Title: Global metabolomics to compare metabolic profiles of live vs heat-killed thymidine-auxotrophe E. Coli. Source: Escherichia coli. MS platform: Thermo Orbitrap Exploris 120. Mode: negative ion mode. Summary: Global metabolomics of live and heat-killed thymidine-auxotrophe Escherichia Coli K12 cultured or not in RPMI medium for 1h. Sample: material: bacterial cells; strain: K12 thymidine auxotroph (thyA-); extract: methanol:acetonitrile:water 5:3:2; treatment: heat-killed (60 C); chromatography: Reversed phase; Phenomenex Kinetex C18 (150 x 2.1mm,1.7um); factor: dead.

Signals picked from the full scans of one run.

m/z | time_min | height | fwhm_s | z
460.884 | 3.87 | 5.9e4 | 6 | -
171.832 | 3.87 | 4.2e4 | 3 | -
292.802 | 3.87 | 3.8e4 | 6 | -
335.797 | 3.88 | 1.1e5 | 8 | -
336.801 | 3.88 | 4.5e4 | 6 | -
132.922 | 3.89 | 4.0e4 | 4 | -
478.895 | 3.89 | 3.5e4 | 4 | -
174.887 | 3.90 | 1.9e5 | 14 | -
234.370 | 3.90 | 3.9e4 | 4 | -
126.965 | 3.90 | 6.5e5 | 11 | -
256.846 | 3.91 | 1.4e5 | 33 | -
176.859 | 3.91 | 4.9e4 | 2 | -
65.015 | 3.91 | 3.5e5 | 20 | -
161.894 | 3.91 | 2.4e5 | 10 | -
381.968 | 3.91 | 4.4e4 | 8 | -
383.968 | 3.91 | 3.7e4 | 5 | -
94.925 | 3.91 | 5.2e5 | 5 | -
74.962 | 3.91 | 9.5e4 | 16 | -
306.990 | 3.91 | 4.2e4 | 8 | -
378.969 | 3.91 | 4.0e4 | 9 | -
248.838 | 3.91 | 3.7e4 | 8 | -
339.003 | 3.92 | 1.6e5 | 10 | -
196.904 | 3.92 | 5.9e4 | 10 | -
382.967 | 3.92 | 4.9e4 | 11 | -
254.828 | 3.92 | 4.5e4 | 15 | -
94.981 | 3.92 | 4.2e5 | 2 | -
384.968 | 3.92 | 6.3e4 | 7 | -
350.861 | 3.92 | 5.5e4 | 11 | -
274.879 | 3.93 | 2.8e5 | 16 | -
250.835 | 3.93 | 6.3e4 | 5 | -
256.851 | 3.93 | 3.9e4 | 7 | -
280.895 | 3.93 | 6.1e4 | 6 | -
340.002 | 3.93 | 4.7e4 | 5 | -
162.893 | 3.94 | 6.4e5 | 11 | -
160.893 | 3.94 | 4.2e5 | 10 | -
106.041 | 3.94 | 2.0e5 | 1 | -
92.928 | 3.94 | 6.3e5 | 1 | -
195.906 | 3.94 | 5.7e5 | 9 | -
127.001 | 3.94 | 5.3e5 | 11 | -
119.947 | 3.94 | 1.2e5 | 12 | -
273.883 | 3.94 | 1.1e5 | 24 | -
196.869 | 3.94 | 5.7e4 | 22 | -
275.879 | 3.94 | 5.4e4 | 6 | -
176.984 | 3.94 | 4.2e4 | 11 | -
272.883 | 3.95 | 5.8e5 | 27 | -
192.911 | 3.95 | 2.0e5 | 33 | -
181.009 | 3.95 | 6.5e4 | 14 | -
121.944 | 3.95 | 4.0e4 | 14 | -
176.895 | 3.95 | 5.8e4 | 18 | -
118.970 | 3.96 | 8.6e4 | 9 | -
196.910 | 3.96 | 6.3e4 | 25 | -
270.889 | 3.96 | 3.8e4 | 7 | -
160.893 | 3.96 | 4.5e5 | 3 | -
99.006 | 3.96 | 2.2e5 | 15 | -
102.957 | 3.96 | 8.8e4 | 18 | -
162.893 | 3.97 | 6.3e5 | 1 | -
94.981 | 3.97 | 3.4e5 | 4 | -
116.972 | 3.97 | 2.4e5 | 14 | -
198.893 | 3.97 | 6.1e4 | 8 | -
100.986 | 3.97 | 5.0e4 | 16 | -
262.929 | 3.97 | 4.6e4 | 12 | -
204.971 | 3.99 | 6.3e4 | 15 | -
180.926 | 3.99 | 4.3e4 | 11 | -
304.940 | 3.99 | 4.2e4 | 12 | -
94.925 | 4.00 | 2.8e5 | 4 | -
92.928 | 4.00 | 4.1e5 | 2 | -
96.970 | 4.00 | 3.1e5 | 4 | -
222.937 | 4.00 | 8.4e4 | 13 | -
112.986 | 4.01 | 2.0e5 | 5 | -
89.024 | 4.01 | 2.3e5 | 8 | -
159.894 | 4.02 | 4.6e5 | 3 | -
178.859 | 4.02 | 3.8e4 | 8 | -
160.893 | 4.02 | 4.9e5 | 2 | -
65.015 | 4.04 | 2.5e5 | 2 | -
117.929 | 4.04 | 4.6e5 | 2 | -
135.895 | 4.05 | 3.9e5 | 2 | -
155.002 | 4.05 | 2.5e5 | 1 | -
160.893 | 4.07 | 5.3e5 | 2 | -
96.970 | 4.07 | 2.4e5 | 1 | -
135.895 | 4.07 | 4.1e5 | 3 | -
155.002 | 4.07 | 2.5e5 | 6 | -
65.015 | 4.07 | 1.9e5 | 2 | -
178.903 | 4.08 | 3.6e4 | 14 | -
156.895 | 4.09 | 4.6e5 | 18 | -
127.001 | 4.09 | 4.1e5 | 3 | -
103.040 | 4.09 | 1.6e5 | 6 | -
126.965 | 4.09 | 5.6e5 | 2 | -
159.894 | 4.10 | 5.3e5 | 4 | -
116.927 | 4.10 | 7.7e4 | 2 | -
65.015 | 4.11 | 1.9e5 | 12 | -
135.895 | 4.12 | 2.9e5 | 1 | -
156.895 | 4.12 | 5.1e5 | 4 | -
178.859 | 4.13 | 3.9e4 | 2 | -
135.895 | 4.13 | 3.1e5 | 1 | -
126.965 | 4.13 | 5.7e5 | 3 | -
112.986 | 4.14 | 2.2e5 | 4 | -
234.872 | 4.15 | 4.4e5 | 22 | -
166.994 | 4.16 | 1.5e5 | 5 | -
234.872 | 4.16 | 4.2e5 | 2 | -
127.001 | 4.16 | 3.9e5 | 4 | -
155.002 | 4.18 | 2.2e5 | 3 | -
106.041 | 4.18 | 1.8e5 | 9 | -
126.965 | 4.19 | 5.8e5 | 1 | -
156.895 | 4.19 | 5.3e5 | 2 | -
164.896 | 4.19 | 4.0e5 | 22 | -
89.024 | 4.19 | 2.3e5 | 32 | -
103.040 | 4.19 | 1.4e5 | 2 | -
98.972 | 4.20 | 1.4e5 | 5 | -
178.859 | 4.21 | 3.6e4 | 5 | -
141.017 | 4.22 | 6.7e5 | 8 | -
126.965 | 4.22 | 6.0e5 | 2 | -
164.896 | 4.22 | 3.6e5 | 2 | -
336.796 | 4.22 | 1.8e5 | 42 | -
103.040 | 4.22 | 1.5e5 | 4 | -
234.872 | 4.23 | 4.5e5 | 3 | -
121.030 | 4.23 | 1.0e5 | 14 | -
204.971 | 4.23 | 4.7e4 | 5 | -
136.892 | 4.23 | 6.4e5 | 18 | -
83.025 | 4.23 | 3.5e5 | 8 | -
135.895 | 4.23 | 2.2e5 | 2 | -
155.002 | 4.23 | 2.0e5 | 2 | -
166.994 | 4.24 | 1.3e5 | 29 | -
96.970 | 4.25 | 1.8e5 | 2 | -
126.965 | 4.26 | 5.9e5 | 1 | -
117.929 | 4.26 | 3.8e5 | 10 | -
335.797 | 4.26 | 4.6e4 | 34 | -
158.893 | 4.27 | 3.8e5 | 60 | -
126.965 | 4.27 | 6.0e5 | 1 | -
83.025 | 4.27 | 3.7e5 | 2 | -
155.002 | 4.28 | 2.1e5 | 3 | -
96.970 | 4.28 | 1.7e5 | 6 | -
98.025 | 4.28 | 7.0e4 | 7 | -
68.014 | 4.28 | 1.7e5 | 16 | -
109.041 | 4.28 | 1.1e5 | 27 | -
91.030 | 4.28 | 5.4e4 | 19 | -
141.017 | 4.30 | 5.7e5 | 1 | -
66.010 | 4.30 | 1.5e5 | 3 | -
80.002 | 4.30 | 1.1e5 | 10 | -
126.965 | 4.30 | 5.9e5 | 2 | -
97.041 | 4.30 | 5.3e4 | 24 | -
164.896 | 4.31 | 4.0e5 | 4 | -
135.895 | 4.31 | 2.4e5 | 5 | -
98.972 | 4.31 | 1.2e5 | 18 | -
155.002 | 4.31 | 1.9e5 | 1 | -
93.021 | 4.32 | 1.5e5 | 6 | -
200.893 | 4.33 | 5.4e4 | 3 | -
234.872 | 4.33 | 4.8e5 | 10 | -
112.999 | 4.33 | 1.1e5 | 14 | -
121.030 | 4.33 | 9.7e4 | 7 | -
195.906 | 4.35 | 3.3e5 | 14 | -
160.893 | 4.35 | 6.6e5 | 19 | -
159.894 | 4.36 | 6.3e5 | 16 | -
156.895 | 4.36 | 5.6e5 | 3 | -
120.032 | 4.36 | 3.9e5 | 31 | -
103.040 | 4.36 | 1.5e5 | 16 | -
164.896 | 4.36 | 3.9e5 | 7 | -
98.025 | 4.36 | 9.1e4 | 5 | -
141.017 | 4.37 | 5.3e5 | 2 | -
121.030 | 4.37 | 1.1e5 | 2 | 1
341.796 | 4.37 | 8.3e4 | 40 | -
114.934 | 4.39 | 1.6e5 | 2 | -
98.025 | 4.39 | 7.2e4 | 2 | -
66.010 | 4.41 | 1.6e5 | 18 | -
160.893 | 4.41 | 6.6e5 | 15 | -
156.895 | 4.42 | 5.2e5 | 1 | -
114.934 | 4.42 | 1.4e5 | 3 | -
83.025 | 4.43 | 3.9e5 | 11 | -
156.895 | 4.45 | 5.1e5 | 1 | -
98.025 | 4.45 | 9.3e4 | 5 | -
234.872 | 4.45 | 4.2e5 | 2 | -
160.038 | 4.46 | 1.2e5 | 24 | -
94.981 | 4.47 | 1.7e5 | 7 | -
126.965 | 4.48 | 5.9e5 | 1 | -
118.016 | 4.48 | 7.6e4 | 2 | -
135.895 | 4.48 | 2.0e5 | 11 | -
80.002 | 4.48 | 1.1e5 | 8 | -
164.896 | 4.49 | 3.8e5 | 2 | -
117.929 | 4.49 | 3.1e5 | 8 | -
121.030 | 4.49 | 9.7e4 | 10 | -
118.016 | 4.49 | 6.7e4 | 11 | -
93.021 | 4.51 | 1.4e5 | 6 | -
98.025 | 4.51 | 8.4e4 | 2 | -
164.896 | 4.52 | 3.7e5 | 2 | -
75.009 | 4.52 | 1.5e5 | 14 | -
97.041 | 4.52 | 5.5e4 | 9 | -
141.017 | 4.52 | 4.7e5 | 2 | -
94.981 | 4.53 | 1.3e5 | 1 | -
98.025 | 4.54 | 8.1e4 | 2 | -
136.892 | 4.55 | 5.1e5 | 5 | -
126.965 | 4.56 | 5.8e5 | 2 | -
94.981 | 4.56 | 1.6e5 | 3 | -
93.021 | 4.56 | 1.4e5 | 4 | -
127.001 | 4.57 | 3.6e5 | 6 | 1
141.017 | 4.58 | 4.9e5 | 3 | -
164.896 | 4.58 | 3.9e5 | 3 | -
112.999 | 4.58 | 1.1e5 | 8 | -
98.025 | 4.58 | 8.7e4 | 7 | -
109.041 | 4.58 | 7.5e4 | 4 | -
83.025 | 4.59 | 3.2e5 | 7 | -
126.965 | 4.60 | 5.9e5 | 2 | -
127.001 | 4.60 | 3.4e5 | 2 | -
164.896 | 4.60 | 3.3e5 | 5 | -
117.929 | 4.61 | 3.0e5 | 5 | -
94.981 | 4.62 | 1.5e5 | 4 | -
93.021 | 4.62 | 1.5e5 | 4 | -
109.041 | 4.64 | 7.0e4 | 3 | -
141.017 | 4.64 | 4.7e5 | 3 | -
136.892 | 4.64 | 4.4e5 | 10 | -
66.010 | 4.64 | 1.7e5 | 3 | -
121.030 | 4.64 | 7.8e4 | 1 | -
127.001 | 4.65 | 3.5e5 | 15 | -
156.895 | 4.66 | 4.5e5 | 1 | -
103.040 | 4.67 | 1.5e5 | 11 | -
141.017 | 4.68 | 4.7e5 | 2 | -
120.032 | 4.68 | 3.8e5 | 26 | -
156.895 | 4.69 | 4.7e5 | 4 | -
118.016 | 4.69 | 7.0e4 | 6 | -
141.017 | 4.70 | 4.5e5 | 3 | -
66.010 | 4.70 | 1.6e5 | 8 | -
121.016 | 4.70 | 1.4e5 | 24 | -
98.025 | 4.70 | 8.5e4 | 2 | -
93.021 | 4.70 | 1.5e5 | 5 | -
112.999 | 4.71 | 1.1e5 | 4 | -
121.016 | 4.72 | 1.2e5 | 2 | -
84.991 | 4.72 | 8.7e4 | 62 | -
156.895 | 4.74 | 4.1e5 | 1 | -
234.872 | 4.74 | 3.4e5 | 4 | -
114.934 | 4.74 | 1.3e5 | 6 | -
83.025 | 4.75 | 3.2e5 | 6 | -
126.965 | 4.75 | 5.7e5 | 4 | -
68.014 | 4.75 | 1.5e5 | 6 | -
93.021 | 4.75 | 1.5e5 | 2 | -
94.981 | 4.75 | 1.3e5 | 1 | -
109.041 | 4.75 | 7.2e4 | 15 | -
121.030 | 4.76 | 9.7e4 | 11 | 1
141.017 | 4.77 | 4.5e5 | 3 | -
160.893 | 4.77 | 4.9e5 | 7 | -
93.021 | 4.78 | 1.4e5 | 1 | -
66.010 | 4.79 | 1.6e5 | 6 | -
98.025 | 4.79 | 9.1e4 | 6 | -
93.021 | 4.80 | 1.4e5 | 2 | -
141.017 | 4.81 | 4.4e5 | 3 | -
118.016 | 4.81 | 6.2e4 | 3 | -
126.965 | 4.82 | 5.7e5 | 2 | -
160.038 | 4.83 | 1.3e5 | 11 | -
83.025 | 4.83 | 2.6e5 | 1 | -
93.021 | 4.83 | 1.4e5 | 1 | -
114.934 | 4.83 | 1.2e5 | 11 | -
126.965 | 4.84 | 5.6e5 | 2 | -
164.896 | 4.84 | 3.0e5 | 6 | -
98.025 | 4.85 | 8.0e4 | 3 | -
141.017 | 4.85 | 4.6e5 | 3 | -
93.021 | 4.86 | 1.5e5 | 2 | -
166.994 | 4.87 | 1.1e5 | 11 | -
97.041 | 4.87 | 4.1e4 | 5 | -
126.965 | 4.88 | 5.7e5 | 1 | -
121.016 | 4.88 | 1.3e5 | 9 | -
118.016 | 4.88 | 6.4e4 | 7 | -
98.025 | 4.88 | 9.3e4 | 4 | -
127.001 | 4.90 | 3.3e5 | 2 | -
126.965 | 4.90 | 5.7e5 | 2 | -
141.017 | 4.90 | 4.3e5 | 2 | -
156.895 | 4.90 | 3.9e5 | 2 | -
121.030 | 4.90 | 7.6e4 | 1 | -
135.895 | 4.90 | 1.2e5 | 1 | -
156.895 | 4.92 | 3.8e5 | 2 | -
158.893 | 4.93 | 2.5e5 | 5 | -
135.895 | 4.93 | 1.5e5 | 4 | 1
164.896 | 4.94 | 2.7e5 | 4 | -
121.016 | 4.94 | 1.3e5 | 4 | -
160.038 | 4.94 | 1.3e5 | 6 | -
109.041 | 4.94 | 5.3e4 | 1 | -
126.965 | 4.95 | 5.8e5 | 5 | -
121.030 | 4.95 | 8.4e4 | 4 | -
161.022 | 4.97 | 1.3e5 | 2 | 1
93.021 | 4.98 | 1.5e5 | 3 | -
